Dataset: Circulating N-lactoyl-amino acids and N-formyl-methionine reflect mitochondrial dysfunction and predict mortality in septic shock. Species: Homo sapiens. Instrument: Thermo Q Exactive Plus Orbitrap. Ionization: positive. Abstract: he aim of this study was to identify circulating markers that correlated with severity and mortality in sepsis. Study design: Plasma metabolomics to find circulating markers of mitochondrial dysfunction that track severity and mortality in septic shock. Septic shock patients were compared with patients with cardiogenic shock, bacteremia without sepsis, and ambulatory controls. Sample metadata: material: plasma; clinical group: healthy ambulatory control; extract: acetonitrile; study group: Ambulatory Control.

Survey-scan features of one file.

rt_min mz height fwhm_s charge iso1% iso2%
1.78 989.656 1.4e5 4 - - -
1.78 440.337 9.9e4 5 - - -
1.80 500.276 3.7e5 7 - - -
1.80 195.113 2.5e5 7 - - -
1.80 233.092 2.0e5 15 - - -
1.80 800.671 1.2e5 4 - - -
1.80 492.308 1.1e5 5 - - -
1.80 337.142 1.0e5 26 - - -
1.80 128.107 9.7e4 19 - - -
1.80 783.634 9.0e4 5 - - -
1.82 436.254 4.0e5 7 1 26 -
1.82 213.102 3.2e5 9 - - -
1.82 340.248 3.2e5 6 - - -
1.82 132.102 2.8e5 9 - - -
1.82 330.264 1.6e5 6 - - -
1.82 192.105 1.3e5 8 - - -
1.82 627.534 1.2e5 6 - - -
1.82 419.227 1.2e5 7 - - -
1.82 477.281 9.2e4 6 - - -
1.82 141.102 4.6e4 6 - - -
1.82 850.667 4.0e4 12 - - -
1.84 398.326 6.9e5 6 1 22 -
1.84 175.087 6.4e5 28 - - -
1.84 122.993 5.7e5 8 - - -
1.84 675.543 5.5e5 7 - - -
1.84 199.001 5.3e5 58 - - -
1.84 72.081 2.5e5 36 - - -
1.84 414.321 1.8e5 5 - - -
1.84 905.594 1.4e5 6 - - -
1.84 787.662 1.4e5 11 - - -
1.84 144.102 1.4e5 8 - - -
1.84 725.557 1.4e5 13 1 47 -
1.84 464.285 1.4e5 7 - - -
1.84 422.327 1.3e5 5 - - -
1.84 315.134 1.3e5 10 - - -
1.84 97.040 1.2e5 13 - - -
1.84 872.769 1.2e5 27 1 61 -
1.84 157.076 9.8e4 14 - - -
1.84 175.034 9.3e4 11 - - -
1.84 331.155 8.7e4 12 - - -
1.84 628.537 8.3e4 6 - - -
1.84 286.127 8.2e4 12 - - -
1.84 717.589 8.0e4 6 - - -
1.84 720.588 6.5e4 12 - - -
1.84 187.133 6.4e4 7 - - -
1.84 723.541 6.0e4 12 - - -
1.84 264.136 4.8e4 7 - - -
1.84 95.086 4.6e4 10 - - -
1.84 266.965 4.4e4 5 - - -
1.84 771.607 3.7e4 10 - - -
1.84 85.027 3.6e4 8 - - -
1.86 372.311 3.4e5 7 1 20 -
1.86 310.027 3.2e5 10 - - -
1.86 264.969 2.8e5 10 - - -
1.86 86.060 2.2e5 10 - - -
1.86 396.311 2.2e5 7 - - -
1.86 145.076 1.7e5 10 - - -
1.86 876.799 1.4e5 33 1 60 -
1.86 323.022 1.1e5 8 - - -
1.86 476.275 1.0e5 5 - - -
1.86 100.079 9.9e4 5 - - -
1.86 157.975 9.5e4 26 - - -
1.86 100.079 9.3e4 7 - - -
1.86 478.197 8.3e4 8 - - -
1.86 442.160 7.3e4 16 - - -
1.86 312.023 6.7e4 7 - - -
1.86 286.951 6.2e4 6 - - -
1.86 490.291 6.1e4 7 - - -
1.86 85.028 5.9e4 17 - - -
1.86 808.486 4.1e4 7 - - -
1.86 97.076 3.8e4 8 - - -
1.86 231.113 3.7e4 10 - - -
1.86 115.087 3.6e4 6 - - -
1.88 218.092 8.0e5 14 1 15 -
1.88 200.997 2.3e5 54 - - -
1.88 540.365 1.5e5 6 - - -
1.88 900.800 1.3e5 11 1 49 -
1.88 349.139 1.2e5 12 - - -
1.88 158.060 1.2e5 16 - - -
1.88 330.246 9.8e4 10 - - -
1.88 202.986 5.7e4 11 - - -
1.88 192.159 5.2e4 19 - - -
1.90 874.785 2.2e5 39 1 71 -
1.90 213.098 1.0e5 12 - - -
1.90 75.055 1.0e5 18 - - -
1.90 359.298 9.4e4 22 - - -
1.90 115.050 7.0e4 14 - - -
1.90 605.237 5.9e4 11 - - -
1.90 101.073 4.8e4 6 - - -
1.90 369.351 4.7e4 12 - - -
1.92 178.090 7.9e5 13 1 10 7
1.92 174.079 3.4e5 17 1 11 -
1.92 155.107 5.1e4 11 - - -
1.92 187.144 4.9e4 10 - - -
1.92 190.090 3.7e4 10 - - -
1.92 96.044 3.4e4 12 - - -
1.94 114.091 9.7e5 17 1 6 -
1.94 283.175 1.6e5 14 - - -
1.94 902.815 1.1e5 17 1 63 -
1.94 87.398 8.9e4 7 - - -
1.94 582.296 7.6e4 23 - - -
1.94 494.361 6.1e4 16 - - -
1.94 313.154 4.8e4 19 - - -
1.94 108.048 3.8e4 7 - - -
1.94 164.082 3.5e4 8 - - -
1.96 562.327 1.9e5 14 1 34 -
1.96 124.052 1.3e5 11 - - -
1.96 915.810 6.2e4 17 - - -
1.96 301.205 5.7e4 11 - - -
1.96 148.039 4.9e4 42 - - -
1.96 240.180 4.9e4 7 - - -
1.96 240.152 4.1e4 8 - - -
1.98 195.123 4.3e5 12 1 8 -
1.98 256.175 1.3e5 11 - - -
1.98 149.071 7.4e4 22 - - -
1.98 289.248 7.3e4 19 - - -
1.98 142.086 5.6e4 18 - - -
1.98 176.139 5.4e4 13 - - -
1.98 561.315 5.0e4 13 - - -
1.98 271.242 4.3e4 8 - - -
2.00 566.321 2.7e5 28 1 31 -
2.00 161.018 8.4e4 12 - - -
2.00 147.055 7.0e4 34 - - -
2.00 160.079 4.7e4 11 - - -
2.00 298.097 4.7e4 10 - - -
2.00 172.153 4.1e4 10 - - -
2.02 344.228 1.0e6 14 1 16 -
2.02 300.201 4.0e5 14 - - -
2.02 582.424 3.8e5 12 - - -
2.02 239.149 2.9e5 13 - - -
2.02 81.045 1.4e5 72 - - -
2.02 327.201 1.3e5 12 - - -
2.02 590.322 1.1e5 16 - - -
2.02 116.107 6.4e4 82 - - -
2.02 207.076 6.2e4 12 - - -
2.02 626.392 6.1e4 11 - - -
2.02 279.159 5.8e4 24 - - -
2.02 303.218 5.8e4 19 - - -
2.02 82.053 5.6e4 80 - - -
2.02 89.060 4.9e4 12 - - -
2.02 178.086 4.3e4 17 - - -
2.02 76.076 4.3e4 10 - - -
2.04 74.096 9.5e5 10 - - -
2.04 388.254 8.4e5 14 1 21 4
2.04 582.245 4.8e5 24 - - -
2.04 432.280 4.0e5 17 1 21 -
2.04 244.191 3.5e5 20 - - -
2.04 226.180 3.2e5 20 1 15 -
2.04 126.091 3.0e5 13 - - -
2.04 151.096 2.3e5 10 - - -
2.04 476.306 2.1e5 17 1 29 -
2.04 125.107 1.2e5 13 - - -
2.04 207.110 1.1e5 12 - - -
2.04 78.173 8.0e4 6 - - -
2.04 165.066 7.5e4 14 - - -
2.04 512.361 7.0e4 6 - - -
2.04 205.086 6.5e4 84 - - -
2.04 227.175 6.4e4 12 - - -
2.04 230.186 6.0e4 12 - - -
2.04 848.769 5.9e4 22 - - -
2.04 371.227 5.6e4 11 - - -
2.04 168.123 5.5e4 13 - - -
2.04 524.318 5.1e4 6 - - -
2.04 134.118 4.2e4 26 - - -
2.04 169.122 4.1e4 10 - - -
2.04 166.097 3.5e4 11 - - -
2.04 599.249 3.4e4 6 - - -
2.06 80.049 5.4e5 17 - - -
2.06 86.096 2.1e5 6 - - -
2.06 464.313 1.7e5 22 1 22 -
2.06 243.182 1.5e5 11 - - -
2.06 905.593 8.6e4 10 - - -
2.06 522.223 7.3e4 13 - - -
2.06 143.118 7.0e4 14 - - -
2.06 496.216 6.9e4 11 - - -
2.06 760.639 6.0e4 18 - - -
2.06 806.470 4.4e4 11 - - -
2.06 152.071 4.1e4 77 - - -
2.06 131.090 3.7e4 24 - - -
2.06 600.377 3.6e4 7 - - -
2.08 79.021 1.7e5 11 - - -
2.08 212.118 1.4e5 16 - - -
2.08 367.267 5.5e4 16 - - -
2.08 887.563 5.1e4 5 - - -
2.08 88.022 4.7e4 16 - - -
2.08 370.283 3.9e4 12 - - -
2.08 129.052 3.7e4 7 - - -
2.10 173.128 5.1e4 12 - - -
2.10 173.078 3.6e4 7 - - -
2.12 904.591 1.6e5 10 - - -
2.12 333.144 1.5e5 19 - - -
2.12 574.317 9.8e4 29 - - -
2.12 538.386 8.5e4 25 - - -
2.12 804.455 7.5e4 10 - - -
2.12 462.201 6.3e4 30 - - -
2.12 302.244 6.1e4 22 - - -
2.12 206.067 5.8e4 50 - - -
2.12 186.125 4.4e4 12 - - -
2.12 217.107 3.8e4 11 - - -
2.14 86.096 2.7e5 7 - - -
